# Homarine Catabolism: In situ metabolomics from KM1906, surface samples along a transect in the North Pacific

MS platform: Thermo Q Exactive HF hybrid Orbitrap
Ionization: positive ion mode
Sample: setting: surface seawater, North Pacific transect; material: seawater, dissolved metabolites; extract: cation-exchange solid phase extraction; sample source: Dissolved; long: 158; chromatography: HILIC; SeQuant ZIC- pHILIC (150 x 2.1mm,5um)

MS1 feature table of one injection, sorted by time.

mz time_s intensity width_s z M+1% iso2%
181.011 732 3.7e4 7 - - -
142.996 732 2.0e4 46 - - -
99.067 732 1.7e4 49 - - -
72.045 732 1.6e4 43 - - -
268.893 733 2.6e4 33 - - -
452.881 733 2.4e4 47 - - -
314.886 733 1.9e4 53 - - -
246.099 733 1.8e4 23 - - -
158.118 733 1.6e4 41 - - -
212.936 733 1.5e4 12 - - -
134.045 734 4.9e4 16 - - -
178.009 734 3.5e4 15 - - -
277.098 734 2.7e4 33 - - -
374.853 734 2.1e4 41 - - -
304.900 734 2.0e4 53 - - -
88.022 734 1.5e4 78 - - -
460.855 734 1.5e4 10 - - -
101.079 734 1.5e4 22 - - -
274.894 734 3.2e4 49 - - -
299.943 734 2.0e4 82 - - -
318.896 734 1.8e4 74 - - -
360.181 734 1.6e4 13 - - -
165.068 734 1.5e4 18 - - -
199.991 734 1.5e4 10 - - -
202.922 735 8.5e4 48 - - -
382.877 735 5.0e4 57 - - -
401.887 735 4.2e4 50 - - -
186.944 735 2.7e4 31 - - -
274.910 735 2.2e4 48 - - -
482.837 735 1.8e4 14 - - -
125.082 735 1.8e4 49 - - -
204.931 735 1.5e4 17 - - -
340.866 735 1.5e4 19 - - -
227.266 736 1.9e4 23 - - -
209.154 736 1.7e4 16 - - -
186.953 736 1.6e4 12 - - -
135.042 736 1.6e4 9 - - -
313.984 736 1.5e4 8 - - -
457.880 736 1.5e4 22 - - -
124.041 737 2.3e4 28 - - -
129.957 737 2.0e4 29 - - -
212.033 737 1.5e4 48 - - -
168.946 738 7.5e4 78 - - -
422.869 738 2.4e4 46 - - -
381.298 739 1.6e4 26 - - -
321.914 739 1.5e4 18 - - -
169.122 740 1.7e4 17 - - -
97.065 740 1.5e4 26 - - -
220.925 741 2.1e4 56 - - -
460.125 742 2.6e4 20 - - -
99.075 742 1.7e4 5 - - -
165.068 742 1.6e4 6 - - -
206.103 742 1.6e4 15 - - -
116.053 742 1.4e4 35 - - -
204.054 743 1.6e4 8 - - -
435.105 743 1.6e4 16 - - -
545.111 744 3.4e4 19 - - -
462.124 744 3.0e4 16 - - -
495.116 744 2.2e4 16 - - -
629.093 744 2.0e4 20 - - -
505.092 744 2.0e4 7 - - -
128.107 744 1.7e4 63 - - -
172.153 745 3.0e4 263 - - -
418.160 745 2.9e4 14 - - -
142.038 745 2.4e4 20 - - -
455.085 745 1.7e4 6 - - -
238.107 746 2.0e4 15 - - -
400.222 747 5.1e4 16 - - -
60.058 747 4.8e4 7 - - -
337.153 747 4.1e4 15 - - -
89.042 747 2.3e4 14 - - -
178.036 747 1.7e4 11 - - -
433.104 748 6.0e4 14 - - -
726.347 748 5.4e4 9 - - -
189.060 748 4.7e4 16 - - -
375.139 748 4.2e4 17 - - -
398.125 748 3.4e4 18 - - -
477.104 748 2.4e4 19 - - -
392.116 748 1.9e4 15 - - -
673.095 748 1.9e4 7 - - -
374.137 748 1.9e4 9 - - -
434.137 748 7.9e4 15 - - -
537.145 748 3.1e4 8 - - -
417.126 748 2.1e4 19 - - -
815.284 748 2.1e4 9 - - -
227.263 748 1.9e4 25 - - -
481.120 748 1.8e4 7 - - -
227.016 748 1.7e4 11 - - -
316.285 748 1.7e4 8 - - -
102.046 748 1.6e4 11 - - -
725.344 748 1.6e4 8 - - -
588.234 749 6.2e4 12 - - -
515.163 749 4.7e4 10 - - -
730.299 749 4.6e4 11 - - -
649.108 749 3.4e4 9 - - -
520.176 749 2.6e4 10 - - -
370.184 749 2.2e4 16 - - -
121.076 749 2.1e4 41 - - -
360.180 749 2.0e4 13 - - -
753.283 749 1.8e4 7 - - -
288.289 749 1.6e4 12 - - -
543.162 750 5.8e4 11 - - -
455.123 750 2.8e4 9 - - -
147.080 750 1.9e4 14 - - -
94.046 750 1.7e4 15 - - -
146.092 750 1.4e4 43 - - -
202.032 751 3.3e4 12 - - -
565.142 751 1.5e4 10 - - -
60.058 752 4.8e4 77 - - -
333.039 752 3.7e4 11 - - -
264.007 752 3.6e4 12 - - -
204.979 752 2.3e4 15 - - -
110.060 752 1.5e4 20 - - -
549.170 753 6.7e4 11 - - -
544.214 753 4.0e4 9 - - -
226.047 753 2.7e4 15 - - -
176.067 753 2.2e4 13 - - -
84.058 753 2.2e4 13 - - -
444.962 753 1.8e4 4 - - -
128.082 753 1.7e4 15 - - -
208.049 753 1.6e4 11 - - -
548.165 753 1.5e4 7 - - -
571.152 754 6.1e4 12 - - -
243.059 754 5.2e4 13 - - -
311.057 754 5.1e4 11 - - -
346.066 754 2.1e4 5 - - -
329.979 754 1.8e4 14 - - -
570.146 754 1.5e4 8 - - -
224.014 755 3.8e4 14 - - -
265.041 755 3.2e4 14 - - -
593.133 755 3.1e4 11 - - -
383.010 755 2.7e4 8 - - -
227.081 755 2.0e4 14 - - -
627.145 755 2.0e4 13 - - -
361.028 755 1.9e4 8 - - -
182.997 755 1.5e4 12 - - -
193.095 756 2.2e4 43 - - -
242.025 756 2.1e4 14 - - -
162.998 756 2.0e4 14 - - -
235.081 756 1.6e4 29 - - -
228.998 757 6.1e4 16 - - -
252.046 757 1.6e4 29 - - -
159.065 757 1.6e4 39 - - -
172.024 758 3.3e4 14 - - -
162.984 758 2.1e4 38 - - -
232.968 759 2.0e4 9 - - -
197.009 759 1.6e4 24 - - -
139.112 759 1.5e4 42 - - -
190.057 760 4.4e4 14 - - -
258.021 760 3.2e4 15 - - -
215.988 761 2.8e4 14 - - -
293.031 761 2.5e4 9 - - -
412.942 761 1.8e4 13 - - -
252.004 761 1.6e4 13 - - -
218.990 761 1.5e4 9 - - -
512.945 761 1.5e4 9 - - -
278.969 761 2.8e4 11 - - -
572.911 761 1.6e4 8 - - -
447.347 761 1.5e4 28 - - -
375.938 761 1.5e4 6 - - -
313.983 761 1.5e4 5 - - -
236.039 762 2.1e4 14 - - -
273.986 762 2.0e4 14 - - -
140.126 762 1.6e4 154 - - -
77.039 763 3.2e4 51 - - -
186.953 763 1.5e4 52 - - -
378.862 764 4.1e4 34 - - -
416.847 764 2.3e4 29 - - -
280.003 764 1.5e4 12 - - -
198.950 764 1.5e4 70 - - -
140.021 766 2.9e4 48 - - -
318.897 766 1.7e4 56 - - -
212.055 767 3.1e4 13 - - -
179.010 767 1.9e4 54 - - -
181.011 767 1.5e4 8 - - -
280.900 768 3.3e4 41 - - -
438.829 768 1.9e4 33 - - -
315.921 769 3.4e4 71 - - -
275.928 770 3.6e4 70 - - -
274.910 771 2.8e4 70 - - -
86.097 771 1.6e4 44 - - -
301.885 771 1.5e4 31 - - -
240.918 772 6.0e4 72 - - -
334.090 772 1.7e4 88 - - -
151.097 772 1.6e4 17 - - -
116.082 772 1.5e4 8 - - -
356.881 773 6.7e4 70 - - -
298.909 773 1.7e4 55 - - -
333.056 773 1.7e4 82 - - -
279.903 774 3.5e4 55 - - -
166.065 774 2.2e4 30 - - -
203.956 775 6.6e4 93 - - -
460.855 775 1.6e4 61 - - -
106.972 776 2.1e4 78 - - -
195.122 776 1.5e4 37 - - -
340.348 776 1.5e4 27 - - -
296.918 777 2.0e4 57 - - -
300.977 777 2.0e4 74 - - -
316.955 777 2.0e4 23 - - -
334.944 777 1.5e4 61 - - -
